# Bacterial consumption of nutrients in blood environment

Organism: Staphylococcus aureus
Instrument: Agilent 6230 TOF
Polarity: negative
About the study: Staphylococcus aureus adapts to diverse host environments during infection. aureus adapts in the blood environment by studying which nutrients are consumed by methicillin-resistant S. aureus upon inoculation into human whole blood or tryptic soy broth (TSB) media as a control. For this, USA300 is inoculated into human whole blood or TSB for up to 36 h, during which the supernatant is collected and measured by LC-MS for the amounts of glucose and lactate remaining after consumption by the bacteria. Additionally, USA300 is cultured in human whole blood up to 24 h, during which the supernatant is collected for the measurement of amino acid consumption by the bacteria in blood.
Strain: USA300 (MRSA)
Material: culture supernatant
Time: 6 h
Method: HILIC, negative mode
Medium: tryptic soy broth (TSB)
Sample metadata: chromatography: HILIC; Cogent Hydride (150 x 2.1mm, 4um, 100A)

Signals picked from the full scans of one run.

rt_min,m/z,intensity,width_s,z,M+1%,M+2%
10.27,495.301,9.4e3,43,-,-,-
10.27,141.923,6.7e3,209,-,-,-
10.27,367.096,6.0e3,8,-,-,-
10.29,694.278,6.3e3,13,-,-,-
10.31,142.928,1.3e4,75,-,-,-
10.31,1165.809,1.2e4,15,-,-,-
10.31,252.092,1.2e4,5,-,-,-
10.31,684.256,8.2e3,11,1,43,-
10.31,589.311,7.1e3,81,1,52,-
10.31,1167.812,7.0e3,18,-,-,-
10.31,127.014,6.5e3,162,-,-,-
10.32,864.397,5.7e3,11,1,59,-
10.34,112.937,2.2e4,130,-,-,-
10.34,353.009,1.1e4,66,-,-,-
10.34,360.105,9.9e3,26,-,-,-
10.34,499.010,8.0e3,99,-,-,-
10.34,566.255,7.0e3,12,-,-,-
10.34,381.136,5.9e3,10,-,-,-
10.36,463.182,1.4e4,22,-,-,-
10.36,379.138,1.4e4,12,-,-,-
10.36,349.125,1.1e4,9,-,-,-
10.36,357.132,9.9e3,19,-,-,-
10.36,1166.811,8.7e3,16,-,-,-
10.37,327.071,1.1e4,8,1,27,-
10.39,135.894,9.8e3,73,-,-,-
10.39,248.039,8.8e3,61,-,-,-
10.39,983.994,8.2e3,131,-,-,-
10.39,1021.623,6.9e3,7,-,-,-
10.41,136.862,4.5e4,105,-,-,-
10.41,286.949,3.2e4,43,-,-,-
10.41,208.933,2.7e4,34,-,-,-
10.41,145.923,2.5e4,114,-,-,-
10.41,94.924,1.8e4,85,-,-,-
10.41,115.920,1.7e4,107,-,-,-
10.41,182.030,9.7e3,54,-,-,-
10.41,420.996,8.1e3,50,-,-,-
10.41,293.049,7.6e3,84,-,-,-
10.41,83.975,7.2e3,77,-,-,-
10.41,296.979,6.6e3,55,-,-,-
10.41,488.985,6.3e3,68,-,-,-
10.42,1065.925,1.2e4,71,-,-,-
10.44,210.967,4.8e4,57,-,-,-
10.44,146.964,1.7e4,21,-,-,-
10.44,411.055,9.7e3,70,1,29,-
10.44,186.001,9.4e3,44,-,-,-
10.44,160.914,7.7e3,83,-,-,-
10.46,136.887,3.3e4,84,-,-,-
10.46,155.011,2.9e4,66,1,15,-
10.46,92.927,2.7e4,83,-,-,-
10.46,403.180,1.1e4,10,-,-,-
10.46,555.131,8.5e3,74,-,-,-
10.47,240.093,5.9e3,65,-,-,-
10.47,385.938,5.8e3,134,-,-,-
10.49,330.077,4.9e4,22,1,15,-
10.49,454.183,3.1e4,17,1,23,-
10.49,174.044,9.7e3,21,-,-,-
10.49,254.058,8.2e3,22,-,-,-
10.49,578.280,5.8e3,18,-,-,-
10.51,252.061,2.3e4,20,-,-,-
10.51,296.054,1.3e4,24,-,-,-
10.51,157.009,1.1e4,62,-,-,-
10.51,279.081,1.0e4,18,-,-,-
10.51,355.005,8.0e3,91,-,-,-
10.51,215.032,6.5e3,82,-,-,-
10.51,201.064,5.8e3,19,-,-,-
10.52,194.101,1.3e4,19,-,-,-
10.52,595.143,1.1e4,11,-,-,-
10.52,268.036,6.8e3,16,-,-,-
10.52,176.042,6.4e3,22,-,-,-
10.52,485.200,6.3e3,16,-,-,-
10.54,376.166,1.8e4,18,-,-,-
10.56,184.073,1.2e4,18,-,-,-
10.56,378.160,7.8e3,16,-,-,-
10.56,376.098,5.9e3,26,-,-,-
10.59,393.151,3.7e4,8,1,20,-
10.59,507.146,8.3e3,6,-,-,-
10.59,461.142,7.3e3,10,-,-,-
10.61,389.156,2.3e4,6,-,-,-
10.61,631.250,2.1e4,8,1,33,-
10.61,353.181,9.0e3,11,-,-,-
10.61,451.119,7.8e3,5,-,-,-
10.61,400.122,6.7e3,10,-,-,-
10.61,411.140,5.7e3,13,-,-,-
10.62,362.145,3.2e4,12,1,24,-
10.62,398.123,1.6e4,12,-,-,-
10.62,160.841,1.2e4,56,-,-,-
10.62,391.155,8.6e3,9,-,-,-
10.62,319.126,6.6e3,10,-,-,-
10.62,763.305,5.8e3,9,-,-,-
10.62,591.281,5.7e3,13,-,-,-
10.64,741.323,1.0e4,8,-,-,-
10.64,734.264,9.3e3,11,1,44,56
10.64,600.244,7.7e3,11,-,-,-
10.64,698.287,6.6e3,10,1,50,-
10.66,676.304,5.1e4,9,1,37,9
10.66,665.301,1.4e4,9,1,36,40
10.66,609.155,5.9e3,9,-,-,-
10.67,296.097,5.0e4,10,-,-,-
10.67,250.093,4.1e4,9,-,-,-
10.67,251.092,8.4e3,36,-,-,-
10.69,571.131,1.3e4,8,1,26,-
10.69,718.266,5.9e3,8,-,-,-
10.71,309.154,9.8e3,9,-,-,-
10.71,90.132,8.0e3,25,-,-,-
10.71,351.084,7.6e3,26,-,-,-
10.71,959.986,5.6e3,137,-,-,-
10.72,406.149,1.2e4,9,-,-,-
10.74,441.208,7.1e3,15,-,-,-
10.76,618.672,6.2e3,98,2,65,-
10.77,566.258,1.3e4,7,-,-,-
10.77,350.101,6.5e3,8,-,-,-
10.77,600.229,6.3e3,5,-,-,-
10.77,486.186,5.8e3,8,-,-,-
10.79,568.213,3.2e4,7,1,25,36
10.79,770.339,1.2e4,7,1,49,26
10.79,590.195,9.2e3,7,-,-,-
10.81,967.397,2.8e4,7,1,56,-
10.81,945.416,1.6e4,7,1,53,19
10.81,407.167,1.0e4,29,-,-,-
10.81,705.330,9.3e3,8,-,-,-
10.82,264.108,2.9e4,8,1,18,-
10.82,310.114,2.9e4,8,-,-,-
10.82,557.187,8.1e3,5,-,-,-
10.82,429.130,7.1e3,6,-,-,-
10.82,368.075,6.9e3,6,-,-,-
10.82,329.144,6.2e3,13,-,-,-
10.84,297.101,2.1e4,5,-,-,-
10.84,513.222,1.9e4,7,1,31,21
10.84,768.894,1.0e4,8,2,85,-
10.84,535.206,1.0e4,7,-,-,-
10.84,355.062,8.2e3,6,-,-,-
10.84,333.084,6.4e3,10,-,-,-
10.86,358.045,6.1e3,11,-,-,-
10.87,420.164,1.9e4,6,1,24,80
10.89,277.106,2.5e4,6,-,-,-
10.89,355.121,2.2e4,7,-,-,-
10.89,479.228,1.7e4,6,1,30,16
10.89,720.300,1.4e4,9,1,43,-
10.89,279.104,1.0e4,7,-,-,-
10.91,1037.993,6.5e3,73,-,-,-
10.92,774.242,9.7e3,7,1,47,57
10.94,638.267,4.4e4,7,1,38,44
10.94,818.407,4.2e4,5,1,44,18
10.94,648.295,3.8e4,7,1,34,-
10.94,840.389,2.2e4,7,1,47,19
10.94,716.283,1.5e4,6,1,40,-
10.94,678.276,1.3e4,7,1,31,-
10.94,706.256,1.2e4,7,1,42,59
10.94,670.278,9.8e3,7,1,47,-
10.94,696.229,8.8e3,7,-,-,-
10.94,784.272,8.4e3,7,1,47,-
10.94,898.346,8.2e3,7,-,-,-
10.94,1183.608,7.6e3,5,1,77,-
10.96,697.240,7.8e3,8,2,44,-
10.96,242.080,6.7e3,7,-,-,-
10.97,291.121,2.3e4,6,-,-,-
10.97,493.241,1.1e4,6,-,-,-
10.97,686.257,8.0e3,9,2,64,-
10.97,756.264,6.8e3,8,-,-,-
10.99,369.137,1.7e4,6,1,21,-
10.99,293.118,8.6e3,6,-,-,-
10.99,571.130,7.5e3,5,-,-,-
11.01,424.168,6.2e3,16,-,-,-
11.01,270.954,5.8e3,82,-,-,-
11.02,500.184,1.2e4,13,-,-,-
11.02,182.030,5.8e3,17,-,-,-
11.02,389.040,5.6e3,33,-,-,-
11.04,204.969,1.4e4,84,-,-,-
11.04,509.041,8.6e3,100,-,-,-
11.04,209.972,8.1e3,72,-,-,-
11.04,126.954,7.2e3,38,-,-,-
11.06,140.985,3.2e4,107,-,-,-
11.06,651.346,1.9e4,6,1,40,-
11.06,129.975,1.6e4,19,-,-,-
11.06,566.999,6.6e3,26,-,-,-
11.06,374.905,6.5e3,40,-,-,-
11.07,119.946,2.2e4,26,-,-,-
11.07,335.061,1.9e4,95,-,-,-
11.07,130.956,1.9e4,79,-,-,-
11.07,357.041,1.6e4,68,-,-,-
11.07,98.957,9.5e3,56,-,-,-
11.07,90.138,9.0e3,8,-,-,-
11.07,316.947,8.5e3,96,-,-,-
11.07,365.034,6.4e3,28,-,-,-
11.09,363.037,1.5e4,99,-,-,-
11.09,441.053,1.4e4,103,1,24,-
11.09,238.930,1.2e4,92,-,-,-
11.09,306.918,8.1e3,93,-,-,-
11.09,307.077,6.7e3,36,-,-,-
11.11,154.972,1.5e4,28,-,-,-
11.12,104.953,2.8e4,96,-,-,-
11.12,323.072,7.9e3,53,-,-,-
11.12,232.934,7.7e3,77,-,-,-
11.12,357.132,7.6e3,37,-,-,-
11.12,153.972,5.8e3,36,-,-,-
11.14,550.261,1.6e4,6,1,34,-
11.14,629.261,1.4e4,6,-,-,-
11.14,522.163,6.6e3,4,-,-,-
11.14,315.129,5.7e3,8,-,-,-
11.16,351.094,8.5e3,9,-,-,-
11.16,651.242,6.9e3,6,-,-,-
11.16,250.964,6.8e3,96,-,-,-
11.17,667.340,1.2e4,6,-,-,-
11.17,121.943,8.9e3,20,-,-,-
11.17,547.121,6.5e3,7,-,-,-
11.19,172.940,3.4e4,27,-,-,-
11.19,164.946,2.7e4,77,-,-,-
11.19,162.838,1.1e4,57,-,-,-
11.19,103.975,7.3e3,29,-,-,-
11.21,342.163,4.9e4,6,1,16,-
11.21,264.147,4.5e4,6,-,-,-
11.21,266.144,1.6e4,6,-,-,-
11.21,291.167,6.1e3,6,-,-,-
11.22,744.338,6.0e3,6,-,-,-
11.24,563.156,5.9e3,4,-,-,-
11.26,397.080,1.2e4,4,-,-,-
11.26,463.197,1.1e4,5,-,-,-
11.26,245.124,1.1e4,4,-,-,-
11.26,281.102,7.1e3,5,-,-,-
11.27,319.065,6.4e3,6,-,-,-
11.29,290.109,2.8e4,4,-,-,-
11.29,228.116,1.3e4,4,-,-,-
11.31,293.101,2.8e4,7,1,19,-
11.31,316.114,2.1e4,6,-,-,-
11.31,301.129,2.1e4,8,1,24,-
11.31,337.106,2.0e4,5,-,-,-
11.31,353.101,1.9e4,6,-,-,-
11.31,415.125,1.5e4,4,-,-,-
11.31,371.123,1.4e4,8,-,-,-
11.31,352.092,1.2e4,7,-,-,-
11.31,212.020,7.8e3,11,-,-,-
11.31,260.124,7.0e3,7,-,-,-
11.32,257.124,2.1e4,8,-,-,-
11.32,501.246,1.6e4,4,-,-,-
11.32,335.152,9.4e3,11,-,-,-
11.32,402.189,7.5e3,6,-,-,-
11.32,323.077,7.3e3,7,-,-,-
11.32,800.499,6.5e3,4,-,-,-
11.32,521.204,6.0e3,4,-,-,-
11.34,629.308,3.9e4,4,1,46,-
11.34,373.207,3.1e4,5,-,-,-
11.34,375.152,2.9e4,7,-,-,-
11.34,566.282,2.0e4,5,-,-,-
11.34,591.287,1.3e4,6,1,59,-
11.34,330.142,1.2e4,5,-,-,-
11.34,847.420,1.0e4,4,-,-,-
11.34,762.352,8.3e3,4,-,-,-
11.34,509.265,7.1e3,8,-,-,-
11.34,738.392,6.5e3,5,-,-,-
11.34,430.219,6.4e3,8,-,-,-
11.36,396.187,2.7e4,5,-,-,-
11.36,535.298,2.1e4,3,1,55,-
11.36,803.420,1.9e4,4,-,-,-
11.36,705.374,1.7e4,5,-,-,-
11.36,562.331,1.3e4,5,-,-,-
11.36,480.211,1.1e4,4,-,-,-
11.36,590.335,1.1e4,4,-,-,-
11.36,407.236,1.0e4,6,-,-,-
11.36,486.258,8.8e3,8,-,-,-
11.36,736.385,8.0e3,4,-,-,-
11.36,788.462,7.2e3,4,-,-,-
11.36,340.197,7.1e3,4,-,-,-
11.36,527.241,5.9e3,5,-,-,-
11.37,423.225,5.0e4,6,-,-,-
11.37,380.228,3.0e4,6,-,-,-
11.37,485.226,2.9e4,5,-,-,-
11.37,512.317,2.6e4,4,1,36,-
11.37,684.382,2.5e4,5,-,-,-
11.37,526.331,1.7e4,4,-,-,-
11.37,471.242,1.6e4,4,-,-,-
11.37,546.249,1.0e4,8,1,43,-
11.37,768.339,9.0e3,8,1,49,-
11.37,371.265,8.9e3,4,-,-,-
11.37,398.185,8.2e3,5,-,-,-
11.37,210.084,6.2e3,10,-,-,-
11.37,615.366,5.9e3,6,-,-,-
11.39,502.284,4.1e4,7,-,-,-
11.39,746.355,3.7e4,7,1,47,-
11.39,553.369,2.4e4,5,-,-,-
11.39,748.441,2.0e4,5,-,-,-
11.39,920.465,2.0e4,6,1,56,-
11.39,357.249,1.7e4,9,1,21,-
11.39,812.433,1.7e4,8,1,52,-
11.39,923.554,1.1e4,7,-,-,-
11.39,720.358,1.0e4,6,-,-,-
11.39,894.464,9.4e3,5,-,-,-
11.39,690.342,8.8e3,5,-,-,-
11.39,710.318,8.4e3,4,-,-,-
11.39,633.364,8.0e3,5,-,-,-
11.39,751.386,7.3e3,5,-,-,-
11.39,1094.576,7.2e3,4,1,56,-
11.39,942.448,7.1e3,5,1,60,-
11.39,798.377,6.7e3,4,1,60,-
11.39,1116.561,5.8e3,4,1,79,-
11.39,752.379,5.6e3,4,-,-,-
11.41,676.392,3.3e4,7,1,35,-
11.41,350.154,2.6e4,9,-,-,-
11.41,1096.668,2.5e4,4,1,59,-
11.41,640.401,1.6e4,7,-,-,-
11.41,770.426,1.2e4,4,-,-,-
11.41,698.378,1.1e4,5,-,-,-
11.41,408.198,1.0e4,4,-,-,-
11.41,632.296,8.3e3,7,-,-,-
11.42,520.287,4.6e4,7,-,-,-
11.42,675.382,2.0e4,10,-,-,-
11.42,418.143,6.5e3,8,-,-,-
11.42,872.488,6.0e3,4,-,-,-
11.44,695.437,4.7e4,7,1,34,9
11.44,366.213,4.3e4,8,1,23,-
11.44,290.036,4.3e4,7,1,12,-
11.44,543.308,2.8e4,9,1,45,-
11.44,219.108,2.2e4,9,-,-,-
11.44,222.048,2.2e4,11,1,15,-
11.44,731.414,1.9e4,8,1,39,40
11.44,414.143,1.5e4,13,-,-,-
11.44,753.396,7.9e3,9,-,-,-
11.44,317.143,7.1e3,7,-,-,-
11.44,635.322,6.8e3,5,-,-,-
11.44,271.070,6.2e3,10,-,-,-
11.46,383.191,5.1e4,10,1,18,36
11.46,585.314,2.0e4,10,-,-,-
11.46,437.185,1.7e4,7,-,-,-
11.46,565.293,1.5e4,8,-,-,-
11.46,579.288,1.5e4,7,1,37,-
11.46,717.417,1.4e4,6,1,43,-
11.46,302.146,9.6e3,5,-,-,-
11.46,462.219,8.7e3,6,-,-,-
11.46,601.269,6.3e3,4,-,-,-
11.46,534.302,6.2e3,7,-,-,-
11.46,739.402,6.1e3,8,-,-,-
11.47,285.101,3.4e4,6,-,-,-
11.47,211.077,1.7e4,11,-,-,-
11.47,401.089,1.4e4,7,-,-,-
11.47,231.062,1.0e4,9,-,-,-
11.49,338.182,4.5e4,11,1,23,-
11.49,368.192,3.3e4,10,-,-,-
11.49,394.157,3.2e4,7,-,-,-
11.49,411.201,2.8e4,10,1,29,-
11.49,645.369,2.2e4,6,-,-,-
11.49,661.365,1.8e4,7,-,-,-
11.49,131.081,1.7e4,7,-,-,-
11.49,399.234,1.7e4,3,-,-,-
11.49,432.292,1.4e4,4,-,-,-
11.49,801.371,1.2e4,3,-,-,-
11.49,247.128,1.1e4,5,-,-,-
11.49,323.074,9.3e3,6,-,-,-
11.49,447.179,9.2e3,12,-,-,-
11.49,245.057,7.7e3,8,-,-,-
11.51,509.197,4.8e4,5,-,-,-
11.51,373.204,4.5e4,5,-,-,-
11.51,294.158,4.4e4,4,1,16,33
11.51,688.370,3.7e4,5,1,41,17
11.51,283.104,3.2e4,3,-,-,-
11.51,454.300,2.7e4,5,1,34,-
11.51,669.343,2.5e4,5,-,-,-
11.51,515.312,1.8e4,7,1,37,-
11.51,455.222,1.5e4,5,-,-,-
11.51,443.210,1.5e4,4,-,-,-
11.51,607.293,1.3e4,7,1,55,-
11.51,1055.607,1.3e4,5,-,-,-
11.51,403.176,1.1e4,7,-,-,-
11.51,549.271,1.0e4,4,-,-,-
11.51,390.158,1.0e4,6,-,-,-
11.51,610.388,9.8e3,6,1,48,-
11.51,415.185,9.7e3,6,-,-,-
11.51,587.320,8.8e3,8,-,-,-
11.51,409.213,8.4e3,9,-,-,-
11.51,569.319,7.7e3,4,-,-,-
11.51,888.462,7.0e3,5,-,-,-
11.51,362.142,7.0e3,4,-,-,-
11.51,450.238,6.9e3,4,-,-,-
11.51,377.066,5.8e3,9,-,-,-
11.51,589.309,5.7e3,11,-,-,-
11.52,511.323,4.6e4,9,-,-,-
11.52,352.197,4.6e4,4,-,-,-
11.52,444.247,4.4e4,3,-,-,-
11.52,429.196,4.2e4,6,-,-,-
11.52,329.217,3.8e4,8,1,20,-
11.52,617.313,3.4e4,6,1,43,26
11.52,463.262,2.6e4,7,1,36,-
11.52,425.213,2.5e4,8,-,-,-
11.52,459.206,2.3e4,6,-,-,-
11.52,473.221,2.3e4,4,-,-,-
11.52,656.380,2.0e4,8,1,67,-
11.52,389.214,1.5e4,5,-,-,-
11.52,367.122,1.4e4,3,-,-,-
11.52,510.262,1.4e4,7,-,-,-
11.52,379.209,1.4e4,5,-,-,-
11.52,512.238,1.0e4,9,-,-,-
11.52,485.301,1.0e4,10,-,-,-
11.52,553.296,9.9e3,7,-,-,-
11.52,516.228,9.0e3,7,-,-,-
11.52,457.225,8.7e3,4,-,-,-
11.52,439.213,8.2e3,4,-,-,-
11.52,762.410,8.0e3,6,-,-,-
11.52,673.375,8.0e3,5,-,-,-
11.52,529.313,7.4e3,4,-,-,-
11.52,745.388,7.1e3,12,-,-,-
11.52,537.273,6.5e3,6,-,-,-
11.54,339.090,4.0e4,6,-,-,-
